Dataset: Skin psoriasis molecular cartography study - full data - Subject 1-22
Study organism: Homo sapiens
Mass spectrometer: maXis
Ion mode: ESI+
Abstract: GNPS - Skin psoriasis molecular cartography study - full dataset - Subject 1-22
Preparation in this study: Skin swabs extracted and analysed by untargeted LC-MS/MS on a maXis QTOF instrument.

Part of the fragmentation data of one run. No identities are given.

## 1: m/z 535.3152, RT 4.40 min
Large (50-100%):
535.313
Medium (15-50%):
157.106 165.112 177.058 181.067 201.132 208.133 241.148 265.139 266.156 269.129 291.148 303.224 307.065 309.174 310.162 324.196 325.217 336.046 337.115 376.217 400.651 417.151 426.255 501.311 502.268 515.326 533.302

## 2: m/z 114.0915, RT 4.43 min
Large (50-100%):
114.091
Small (0-15%):
114.152 114.313

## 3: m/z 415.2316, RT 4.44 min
Large (50-100%):
91.059 102.091 121.098 128.078 133.100 143.110 167.110 171.109 173.110 211.173 216.101 233.158 264.938 281.094 286.139 289.075 291.684 342.255 358.211 370.176 379.248 382.727 399.140 401.208
Medium (15-50%):
150.158 207.131 228.155 262.117

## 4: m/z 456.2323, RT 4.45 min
Large (50-100%):
239.126
Medium (15-50%):
99.042 113.069 143.100 171.120 183.097 188.097 197.079 211.077 211.088 219.127 230.117 232.139 240.133 245.072 257.130 306.156 317.080 319.112 383.295 403.209 423.276 440.874 454.168 456.234
Small (0-15%):
167.069 246.125 250.093

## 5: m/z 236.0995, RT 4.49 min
Large (50-100%):
125.119 209.052 236.099
Medium (15-50%):
134.079 135.027 177.013 177.055 179.106 201.053 213.127 217.092 217.966 228.056

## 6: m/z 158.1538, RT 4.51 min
Large (50-100%):
158.152
Medium (15-50%):
120.100 126.568 140.112
Small (0-15%):
109.714

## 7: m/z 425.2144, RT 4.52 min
Large (50-100%):
425.213
Medium (15-50%):
127.074 127.108 173.128 235.090 241.015 245.103 247.183 275.908 348.269 385.161 407.331 423.231 423.325
Small (0-15%):
141.090 183.100 217.048 219.133 219.975 254.139 255.157 313.100 321.146 341.230 371.263 393.268 409.143 409.235

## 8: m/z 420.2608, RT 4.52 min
Large (50-100%):
117.076 141.090 148.121 150.960 205.101 215.122 227.126 228.128 334.121 386.223 418.496
Medium (15-50%):
85.101 105.034 170.154 172.148 177.129 195.144 241.102 266.954 274.138 283.064 302.155 303.155 325.195 367.176 382.264 403.258 418.244

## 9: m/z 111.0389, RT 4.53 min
Large (50-100%):
87.006 88.023 97.009 97.031 99.015 111.040
Medium (15-50%):
88.036

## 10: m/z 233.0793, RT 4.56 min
Large (50-100%):
112.997 233.077
Medium (15-50%):
162.010 163.067 172.075 199.065 201.098 215.993 218.116 222.098 231.087
Small (0-15%):
175.108

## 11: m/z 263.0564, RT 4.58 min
Large (50-100%):
135.064 177.129 207.042 225.043 263.054
Medium (15-50%):
143.105 159.073 173.076 187.076 219.068 223.065 238.031 245.180 254.105

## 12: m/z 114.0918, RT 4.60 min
Large (50-100%):
114.091
Small (0-15%):
97.043

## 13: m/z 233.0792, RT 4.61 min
Large (50-100%):
233.078
Medium (15-50%):
129.043 199.068 205.079
Small (0-15%):
211.008 213.078

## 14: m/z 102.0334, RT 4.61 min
Large (50-100%):
97.029 99.520 99.532 100.530
Medium (15-50%):
90.523 99.687
Small (0-15%):
90.160

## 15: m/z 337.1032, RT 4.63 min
Large (50-100%):
96.058 161.083 166.091 219.139 278.152 290.211 296.977 317.211 337.105
Medium (15-50%):
111.116 149.101 177.063 204.140 207.142 230.208 231.105 254.961 257.076 259.139 261.185 262.220 266.146 277.143 285.148 317.179 320.196 321.178 335.172

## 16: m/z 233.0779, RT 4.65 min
Large (50-100%):
233.079
Medium (15-50%):
174.131 197.188 215.135 217.101

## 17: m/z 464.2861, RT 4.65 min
Large (50-100%):
83.045 136.117 146.052 178.096 209.119 225.130 227.128 232.188 238.151 245.138 399.164 427.244 429.240 430.253
Medium (15-50%):
111.078 192.137 195.097 245.072 246.144 261.146 262.085 273.132 287.129 322.152 349.186 370.696 405.228 461.217

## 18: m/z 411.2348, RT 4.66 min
Large (50-100%):
97.121 107.088 109.099 121.030 141.091 150.141 187.122 201.022 217.081 223.118 261.101 279.091 285.208 286.119 298.023 360.197 376.259 411.233
Medium (15-50%):
109.065 114.088 189.131 203.144 205.118 277.108 299.143 335.212 377.253 409.213

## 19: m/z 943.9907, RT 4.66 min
Large (50-100%):
944.004
Medium (15-50%):
107.016 156.056 187.106 189.088 209.081 231.132 273.102 289.065 289.184 337.093 365.240 402.100 467.190 469.240 478.238 479.168 480.283 539.341 616.405 627.187 644.213 710.178 788.419 839.791 910.891 940.491 942.310

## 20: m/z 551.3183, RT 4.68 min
Large (50-100%):
235.114 335.182 507.320 534.813 538.506 549.381 551.312
Medium (15-50%):
93.068 95.081 111.038 119.083 151.082 163.044 171.103 182.034 187.119 213.154 228.135 249.144 251.125 263.168 309.154 355.035 388.164 389.222 415.231 487.169 518.997

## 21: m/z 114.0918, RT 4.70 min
Large (50-100%):
114.091
Small (0-15%):
94.062

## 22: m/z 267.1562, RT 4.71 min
Large (50-100%):
267.159
Medium (15-50%):
121.104 149.093 163.112 166.012 213.052 214.922 227.001 233.154 234.234 244.028 248.233 255.069 265.181
Small (0-15%):
209.052 230.881 230.902 235.785 240.047

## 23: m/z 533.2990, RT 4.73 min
Large (50-100%):
84.051 143.114 179.069 189.110 197.109 227.134 228.130 239.090 249.110 307.113 307.148 343.216 393.225 462.214 489.730 531.290 533.306
Medium (15-50%):
98.103 107.090 156.113 177.090 191.099 285.061 323.169 407.199 461.146 499.303 513.315

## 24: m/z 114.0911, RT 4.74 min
Large (50-100%):
114.091
Small (0-15%):
91.025

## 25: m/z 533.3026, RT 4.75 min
Large (50-100%):
97.066 105.073 114.101 191.108 213.113 215.141 240.134 246.269 257.159 260.078 277.181 289.171 309.151 349.186 373.188 394.882 405.240 431.128 435.295 451.241 456.276 469.173 471.311 473.259 496.287 496.347 530.115 531.264

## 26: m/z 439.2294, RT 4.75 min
Large (50-100%):
439.230
Medium (15-50%):
97.101 99.076 114.109 123.117 127.072 137.061 147.111 153.089 173.115 191.108 211.135 215.146 237.078 253.069 267.118 297.120 325.127 346.239 375.227 385.114 391.252 400.098 403.241 407.239 419.249 423.235 437.255

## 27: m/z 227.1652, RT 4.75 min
Large (50-100%):
211.092 227.167
Medium (15-50%):
83.937 95.088 109.102 127.074 149.056 151.109 177.055 181.037 186.071 205.084 209.153
Small (0-15%):
123.075 146.851 165.096 212.029 214.229

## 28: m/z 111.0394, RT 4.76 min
Large (50-100%):
87.002 99.013 101.850 109.038

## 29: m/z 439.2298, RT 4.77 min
Large (50-100%):
439.229
Medium (15-50%):
81.067 109.103 111.082 151.080 151.112 155.109 160.092 163.087 171.117 183.086 191.215 195.097 223.100 227.112 231.098 255.316 261.133 292.193 316.164 339.206 353.123 379.254 398.092 406.293 423.158 437.305 437.670

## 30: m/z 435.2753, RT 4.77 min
Large (50-100%):
435.269
Medium (15-50%):
97.066 97.101 121.104 123.083 125.099 128.894 140.053 140.138 161.115 171.099 175.116 196.084 199.149 212.000 227.126 229.143 245.143 248.103 249.146 289.113 302.134 345.691 375.126 378.244 387.202 399.238 433.116

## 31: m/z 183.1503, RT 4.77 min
Large (50-100%):
159.972 183.150
Medium (15-50%):
95.048 97.965 125.063 137.129 141.956 144.167 156.145 177.979

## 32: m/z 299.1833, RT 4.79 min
Large (50-100%):
299.182
Medium (15-50%):
149.097 173.136 195.138 217.095 250.071 257.238 262.130 271.036 279.134
Small (0-15%):
213.926 244.211 245.225 267.153 275.252 279.234 281.250 283.157 283.187 295.290

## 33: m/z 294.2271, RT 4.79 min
Large (50-100%):
171.139
Medium (15-50%):
123.083 125.862 133.082 167.097 172.143 172.161 175.148 183.143 186.106 191.108 193.163 197.015 200.003 209.119 221.074 232.142 233.152 237.106 253.132 274.141 275.202 277.145 277.204 277.246
Small (0-15%):
189.112 260.212 277.340

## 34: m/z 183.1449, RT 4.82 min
Large (50-100%):
97.971 109.065 123.048 123.086 138.070 141.957 143.997 156.141 159.947 159.973 165.087 166.096 177.980 183.146
Medium (15-50%):
96.964 131.140 137.177 166.171

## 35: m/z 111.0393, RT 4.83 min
Large (50-100%):
79.016 87.005 88.023 90.007 91.027 96.009 97.031 99.012 100.030 109.020 109.036 111.039
Medium (15-50%):
100.128

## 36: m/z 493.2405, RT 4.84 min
Large (50-100%):
493.245
Medium (15-50%):
83.083 97.064 107.049 107.902 123.081 127.079 151.112 183.103 189.101 197.132 201.022 203.099 229.051 241.151 244.211 249.135 250.112 274.184 301.171 304.196 326.204 353.023 438.674 455.296 477.313 490.126 490.267

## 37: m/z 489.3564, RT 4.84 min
Large (50-100%):
95.084 137.056 155.146 167.041 169.162 171.104 177.132 189.167 193.163 197.054 219.168 223.154 233.082 245.136 249.116 259.155 271.174 296.142 387.173 394.187 410.769 453.334 454.328 454.376 469.276
Medium (15-50%):
227.097 452.259 453.249

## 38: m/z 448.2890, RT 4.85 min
Large (50-100%):
125.099 147.118 165.089 189.104 227.127 245.138 263.116 295.072 333.206 446.221 448.283
Medium (15-50%):
106.049 119.082 123.039 123.084 141.055 155.077 195.063 243.156 278.215 296.676 315.147 318.136 332.115 383.205 412.362 414.270 427.241

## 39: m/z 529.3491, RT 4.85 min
Large (50-100%):
527.314 529.351
Medium (15-50%):
97.065 99.050 125.097 143.103 161.135 167.069 169.051 173.097 183.097 195.158 208.182 213.133 229.045 250.112 255.177 267.081 269.138 293.170 301.033 323.177 339.217 345.030 353.430 486.156 510.015 526.367

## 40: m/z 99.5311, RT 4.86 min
Large (50-100%):
88.021 97.027
Medium (15-50%):
80.994

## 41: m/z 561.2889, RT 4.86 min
Large (50-100%):
97.066 101.057 114.101 121.063 127.074 157.096 166.025 171.094 185.077 193.122 205.084 215.143 217.143 227.133 231.122 265.145 278.139 282.101 291.219 343.157 406.682 507.522 513.658 529.731 543.278 543.308 558.425 559.323

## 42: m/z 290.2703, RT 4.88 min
Large (50-100%):
290.273
Medium (15-50%):
86.103 97.099 100.082 109.105 141.088 153.093 155.099 157.019 163.074 164.015 192.178 201.987 226.076 233.076 235.047 235.206 237.182 242.249 253.234 254.243 254.281 269.011 272.257 273.256 274.128 280.151 288.292

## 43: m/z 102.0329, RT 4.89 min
Large (50-100%):
79.018 88.026
Medium (15-50%):
97.027

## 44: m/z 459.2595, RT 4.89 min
Large (50-100%):
137.131 175.145 206.148 227.134 245.139 253.140 272.154 273.175 276.173 287.159 423.272 441.254 456.284 457.267 459.258
Medium (15-50%):
139.114 148.101 173.120 199.130 200.043 285.178 326.732 337.203 343.231 400.165 412.128 413.186 443.278

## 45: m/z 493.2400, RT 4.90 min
Large (50-100%):
493.241
Small (0-15%):
123.046 140.070 143.107 151.119 153.127 172.947 186.131 193.083 201.169 219.130 221.062 229.078 267.158 273.181 283.157 285.148 298.246 321.175 327.087 376.201 409.231 442.178 456.254 461.364 463.104 473.271 491.288

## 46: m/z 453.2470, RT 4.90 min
Large (50-100%):
453.244
Small (0-15%):
98.997 137.133 138.068 138.136 141.088 150.060 195.183 209.083 211.141 212.101 214.121 215.140 222.136 226.109 263.084 267.110 293.173 314.015 324.063 328.145 343.219 369.242 382.108 390.195 445.071 451.160 451.306

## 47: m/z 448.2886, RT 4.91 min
Large (50-100%):
133.065 227.124 245.142
Medium (15-50%):
90.943 129.054 133.093 134.068 147.077 153.090 163.077 165.101 167.105 174.076 189.033 202.066 209.124 222.151 239.235 243.159 252.200 273.171 297.137 331.155 394.288 412.309 413.252 446.219 446.330

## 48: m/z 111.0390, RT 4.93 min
Large (50-100%):
79.015 87.012 97.011 97.031 99.016 111.041
Medium (15-50%):
96.005 100.032

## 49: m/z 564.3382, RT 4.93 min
Large (50-100%):
138.061 146.052 161.085 163.114 171.107 197.129 206.008 245.134 264.970 337.167 341.201 351.209 360.876 365.198 415.226 438.240 448.761 451.481 477.342 491.355 501.226 547.758 561.346
Medium (15-50%):
127.074 143.071 219.080 289.140 387.200

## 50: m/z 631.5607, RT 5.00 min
Large (50-100%):
280.264 316.284
Medium (15-50%):
119.087 123.081 141.095 149.102 163.116 199.239 250.258 257.137 262.256 274.072 277.066 281.265 298.269 317.286 380.067 384.237 388.124 405.688 425.275 426.735 506.188 519.296 553.355 593.252 599.300 622.268

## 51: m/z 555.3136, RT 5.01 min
Large (50-100%):
99.045 163.041 167.061 167.102 209.146 213.168 221.118 245.143 281.264 317.293 337.137 353.202 553.298 553.345 555.319
Medium (15-50%):
121.113 125.096 227.128 261.227 277.145 325.242 415.310 483.328 491.267 509.817 534.151 534.302 552.302
